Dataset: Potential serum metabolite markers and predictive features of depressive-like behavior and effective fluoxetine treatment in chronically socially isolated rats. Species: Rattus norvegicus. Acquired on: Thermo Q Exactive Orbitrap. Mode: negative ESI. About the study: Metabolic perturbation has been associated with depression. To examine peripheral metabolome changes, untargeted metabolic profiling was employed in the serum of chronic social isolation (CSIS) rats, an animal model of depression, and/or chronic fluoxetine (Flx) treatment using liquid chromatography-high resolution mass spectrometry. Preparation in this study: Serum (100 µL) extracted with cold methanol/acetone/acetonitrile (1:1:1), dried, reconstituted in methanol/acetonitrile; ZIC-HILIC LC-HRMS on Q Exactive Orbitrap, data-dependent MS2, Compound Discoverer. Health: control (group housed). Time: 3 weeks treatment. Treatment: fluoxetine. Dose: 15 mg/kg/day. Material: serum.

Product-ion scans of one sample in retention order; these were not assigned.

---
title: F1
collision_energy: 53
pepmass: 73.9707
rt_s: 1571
mass_to_charge: [51.6131, 60.4079, 64.6918, 67.3767]
intensity: [91, 86, 100, 93]

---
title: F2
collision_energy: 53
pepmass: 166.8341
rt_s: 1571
mass_to_charge: [54.6500, 56.2282, 57.6454, 74.7366, 79.6413, 85.5049, 91.8193, 154.3142]
intensity: [73, 78, 76, 77, 82, 87, 99, 100]

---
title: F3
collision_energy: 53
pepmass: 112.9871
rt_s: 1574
mass_to_charge: [50.1199, 50.3817, 51.7331, 53.7905, 54.4837, 62.5500, 63.5970, 68.9958, 75.3390]
intensity: [5, 5, 5, 6, 6, 6, 6, 100, 6]

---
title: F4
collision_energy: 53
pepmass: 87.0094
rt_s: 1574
mass_to_charge: [53.9627, 57.0779, 61.9746, 87.0096]
intensity: [34, 31, 30, 100]

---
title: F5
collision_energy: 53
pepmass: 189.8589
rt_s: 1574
mass_to_charge: [61.9883, 87.0998, 143.8663, 161.8767]
intensity: [100, 12, 71, 73]

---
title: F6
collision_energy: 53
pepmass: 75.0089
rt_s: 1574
mass_to_charge: [67.4582, 75.0090]
intensity: [11, 100]

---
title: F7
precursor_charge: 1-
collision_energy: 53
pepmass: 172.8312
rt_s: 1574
mass_to_charge: [119.8471, 154.9487, 158.0719, 172.8324]
intensity: [76, 100, 73, 76]

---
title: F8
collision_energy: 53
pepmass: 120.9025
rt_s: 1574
mass_to_charge: [71.9245, 87.9209, 102.1139]
intensity: [96, 95, 100]

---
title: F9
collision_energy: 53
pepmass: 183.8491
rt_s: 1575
mass_to_charge: [51.4628, 57.9009, 57.9756, 86.4405, 91.9757, 163.3683]
intensity: [18, 25, 100, 25, 27, 25]

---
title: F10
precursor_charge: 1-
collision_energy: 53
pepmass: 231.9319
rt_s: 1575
mass_to_charge: [60.9656, 107.0021, 116.1504, 199.1005]
intensity: [88, 93, 93, 100]

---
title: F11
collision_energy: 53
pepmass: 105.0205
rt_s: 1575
mass_to_charge: [61.3786, 61.3941, 71.1396, 91.9754]
intensity: [63, 67, 88, 100]

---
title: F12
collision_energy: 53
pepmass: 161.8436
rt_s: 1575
mass_to_charge: [53.9540, 107.1164, 108.1064, 143.8662]
intensity: [54, 68, 63, 100]
